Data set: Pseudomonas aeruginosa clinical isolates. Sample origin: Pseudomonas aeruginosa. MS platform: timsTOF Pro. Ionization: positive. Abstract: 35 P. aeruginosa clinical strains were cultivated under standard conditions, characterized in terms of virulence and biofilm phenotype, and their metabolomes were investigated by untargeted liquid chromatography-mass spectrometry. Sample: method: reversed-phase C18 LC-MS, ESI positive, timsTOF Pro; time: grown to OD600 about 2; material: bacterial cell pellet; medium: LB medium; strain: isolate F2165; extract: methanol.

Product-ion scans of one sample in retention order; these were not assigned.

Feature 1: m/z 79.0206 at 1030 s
46.9943: 18
48.9743: 18
50.9869: 9
63.9972: 100
64.0084: 13
64.4593: 5
65.0047: 7

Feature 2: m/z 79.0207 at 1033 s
46.9934: 16
48.9748: 7
59.9785: 11
61.0098: 6
62.0175: 5
62.9892: 7
63.9967: 100
77.0382: 6
79.0205: 42

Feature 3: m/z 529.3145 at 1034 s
73.0259: 10
90.9757: 7
91.0533: 11
101.0614: 8
119.0360: 9
142.9400: 6
155.0684: 8
177.1104: 10
224.9669: 13
227.0425: 5
247.2020: 9
282.8749: 8
318.9524: 6
375.0006: 7
387.2267: 8
437.7273: 8
449.3960: 9
486.3472: 10
529.3140: 100

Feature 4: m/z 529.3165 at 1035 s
59.0478: 14
89.0591: 4
91.0536: 11
111.0419: 4
123.1176: 10
133.0845: 8
151.0796: 12
166.0923: 14
171.0894: 12
177.1257: 4
216.9303: 10
248.2155: 7
282.8642: 6
298.8806: 4
317.1535: 7
371.1686: 6
440.1765: 8
448.7813: 9
527.5343: 5
529.3161: 100

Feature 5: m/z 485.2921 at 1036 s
72.0795: 12
89.0604: 11
98.9227: 7
120.9982: 10
156.9492: 16
171.1002: 11
184.8999: 10
188.0864: 7
198.9552: 12
216.1654: 11
225.1292: 16
228.9645: 10
233.1857: 11
243.1225: 9
245.1083: 12
313.2717: 14
331.1700: 15
399.0620: 13
419.2188: 9
467.3508: 8
470.2265: 6
485.2924: 100

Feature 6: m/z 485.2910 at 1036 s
57.0703: 14
89.0587: 11
92.0491: 12
93.0683: 14
95.0855: 11
107.9680: 10
151.0367: 8
203.1688: 7
259.0054: 11
259.1223: 8
374.8468: 4
377.0187: 4
430.0106: 10
442.2403: 7
462.0807: 5
464.0358: 4
485.2902: 100

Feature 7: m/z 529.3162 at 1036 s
72.0871: 9
80.9480: 10
98.9179: 7
133.0862: 11
137.0654: 10
139.0744: 9
150.1004: 8
178.9049: 15
218.9198: 14
229.1518: 10
230.1189: 10
247.2110: 12
283.1487: 10
335.2721: 14
391.1930: 9
513.3887: 5
527.2779: 5
529.3191: 100

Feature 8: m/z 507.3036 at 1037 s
59.0490: 10
59.0583: 3
111.0442: 11
112.0506: 6
117.0910: 7
133.1025: 6
134.0895: 11
135.0004: 9
146.0561: 5
155.0697: 7
175.1351: 5
243.1180: 7
252.9688: 6
314.2595: 5
371.1632: 7
421.2223: 6
446.3102: 8
475.2924: 8
489.1800: 6
491.2161: 8
507.3036: 100

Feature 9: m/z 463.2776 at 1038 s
80.9474: 10
87.1072: 11
89.0614: 8
111.0418: 7
141.0206: 13
144.9287: 10
183.0728: 11
194.1127: 15
209.8729: 6
263.1103: 10
264.8439: 13
270.1500: 20
320.2534: 11
377.1965: 15
463.2776: 100

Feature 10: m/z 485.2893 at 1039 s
71.0847: 28
80.9475: 9
118.9935: 8
130.0875: 17
133.0877: 15
170.0923: 10
184.9822: 6
216.9220: 12
280.8896: 7
302.1452: 7
435.2199: 6
485.2908: 100

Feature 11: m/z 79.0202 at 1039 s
46.9729: 6
48.9737: 10
55.9565: 12
62.9893: 5
63.9974: 100
79.0207: 29

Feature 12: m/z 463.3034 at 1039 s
80.9480: 12
85.1026: 9
89.0590: 10
98.0358: 9
105.0725: 11
111.0395: 11
155.0655: 8
156.0745: 9
163.1121: 8
184.9843: 8
265.0207: 8
281.0536: 15
348.8969: 4
435.2171: 7
463.3039: 100

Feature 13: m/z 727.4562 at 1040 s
90.0662: 6
98.0343: 9
112.0512: 14
127.0351: 4
156.0749: 19
156.9528: 7
158.9625: 5
164.0103: 7
198.8993: 8
200.8893: 7
207.0580: 7
215.0923: 8
243.1211: 8
303.1362: 9
331.1722: 6
366.8271: 7
388.7914: 5
392.8286: 6
476.1166: 7
522.8448: 5
641.3480: 12
727.4553: 100

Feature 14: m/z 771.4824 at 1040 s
83.0839: 9
87.9855: 14
88.9773: 10
90.9749: 18
95.0471: 12
99.0455: 9
162.9426: 8
162.9695: 16
176.9921: 8
179.0031: 13
179.9993: 18
195.0024: 38
200.1013: 8
219.0273: 9
227.1256: 11
230.0915: 9
479.2513: 11
508.2762: 10
655.3711: 10
726.2848: 10
769.4915: 17
771.4788: 100

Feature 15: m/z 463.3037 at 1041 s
68.0216: 9
85.0986: 5
95.0461: 9
126.0668: 6
135.0010: 14
158.9602: 7
175.0335: 4
194.1163: 4
283.8910: 4
297.0907: 7
463.3042: 100

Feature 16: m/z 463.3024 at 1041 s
95.0855: 4
98.0317: 9
100.9737: 8
107.9672: 13
121.0999: 6
142.0605: 5
191.0288: 5
193.0294: 4
226.9528: 8
237.1107: 6
276.1157: 4
284.2378: 3
328.0951: 5
395.2888: 3
400.2007: 2
463.3034: 100

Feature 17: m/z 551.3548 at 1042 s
68.0215: 5
83.0093: 16
98.0357: 7
111.0406: 7
155.1168: 8
156.0760: 6
156.9546: 7
157.9576: 8
162.0513: 11
162.9420: 7
171.1024: 6
198.1266: 13
216.1738: 7
249.1372: 6
287.1526: 6
288.1496: 5
288.9206: 10
328.9182: 7
353.3154: 6
354.1957: 11
526.3226: 6
551.3559: 100

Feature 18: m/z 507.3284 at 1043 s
83.0097: 6
98.0361: 7
98.9771: 7
114.9543: 5
117.0898: 5
142.0615: 10
215.0677: 6
253.1076: 6
276.8513: 4
282.2307: 4
324.8409: 5
414.9139: 6
507.3284: 100

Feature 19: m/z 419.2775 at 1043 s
86.0965: 10
90.9758: 7
100.0197: 9
101.0034: 4
120.9276: 6
136.9719: 6
142.0606: 9
156.9553: 7
158.9644: 4
214.0253: 8
226.9526: 6
229.1395: 7
251.1521: 4
270.1609: 5
279.1888: 6
305.1247: 4
334.1824: 5
384.3603: 8
391.1933: 4
419.2771: 100

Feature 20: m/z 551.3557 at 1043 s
80.9476: 7
98.0329: 6
111.0410: 23
112.0498: 11
146.0976: 6
156.0784: 6
183.0991: 8
192.0979: 6
210.1374: 3
217.0066: 7
281.0444: 3
283.1687: 3
328.8846: 4
346.8296: 5
350.8923: 4
400.8242: 5
419.2753: 4
419.3271: 7
465.2416: 8
551.3529: 100

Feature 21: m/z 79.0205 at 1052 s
61.0096: 11
62.0178: 17
62.9877: 14
63.9970: 100
76.2178: 5
79.0202: 52

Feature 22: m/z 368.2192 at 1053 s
82.9450: 11
95.0455: 11
96.9918: 100
97.9984: 10
98.9895: 15
102.0522: 7
132.0824: 9
166.0638: 12
181.0913: 16
183.0898: 11
210.0897: 20
211.0911: 11
224.8753: 12
308.9980: 5
309.2051: 9

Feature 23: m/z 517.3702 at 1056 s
72.0806: 10
115.8496: 6
133.0587: 10
144.0811: 12
156.9566: 11
171.0876: 9
176.9945: 8
189.1040: 10
193.1051: 6
210.1089: 7
229.1236: 10
233.2263: 6
254.1839: 10
302.1490: 10
318.2370: 9
324.9206: 7
325.2705: 7
407.1669: 5
451.1341: 6
491.3034: 12
515.3433: 6
517.3711: 100

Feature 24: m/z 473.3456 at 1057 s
70.0648: 15
119.0875: 4
136.0680: 8
149.0612: 4
200.9541: 6
243.1427: 4
397.1790: 6
414.2175: 8
473.3443: 100

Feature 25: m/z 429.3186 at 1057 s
64.9774: 8
81.0173: 25
90.9788: 3
101.0704: 17
138.0799: 7
156.9557: 10
158.9621: 8
165.1142: 7
185.1678: 8
194.1103: 5
226.9572: 5
306.2185: 4
307.1818: 8
366.3004: 4
429.3205: 100

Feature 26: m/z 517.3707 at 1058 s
58.0726: 17
61.0475: 16
70.0646: 13
136.0643: 12
144.0401: 11
154.0681: 6
157.9558: 10
184.9870: 8
189.1035: 10
195.0005: 6
264.1315: 15
349.1821: 15
413.2303: 13
517.3733: 100

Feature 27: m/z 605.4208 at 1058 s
80.9465: 5
82.9442: 7
101.0568: 9
177.1158: 5
196.8338: 5
206.8981: 5
210.1114: 14
225.0053: 8
279.0712: 6
347.1677: 9
354.9225: 3
501.8953: 7
578.3287: 5
605.4202: 100

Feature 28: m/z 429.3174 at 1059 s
57.0681: 12
71.0846: 7
71.9831: 8
90.0545: 8
90.9774: 18
101.0723: 7
123.0650: 5
136.0623: 9
147.0308: 10
156.9588: 9
158.9644: 14
194.1150: 8
226.9527: 5
248.0868: 8
295.0240: 6
366.3113: 9
371.1559: 6
385.1931: 8
413.2454: 3
429.3186: 100

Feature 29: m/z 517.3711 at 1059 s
69.0683: 8
118.9979: 4
136.0619: 8
177.1115: 7
184.9865: 7
187.9722: 3
188.0899: 6
189.1027: 15
246.9522: 5
324.9198: 4
419.7667: 4
517.3704: 100

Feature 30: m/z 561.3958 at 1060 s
70.0641: 6
78.9610: 5
80.9465: 6
81.0176: 3
90.9745: 4
96.9221: 5
165.1129: 8
217.1221: 6
258.9587: 5
314.8290: 8
324.0758: 3
381.0278: 5
468.8344: 4
485.1523: 4
497.8543: 4
561.3951: 100
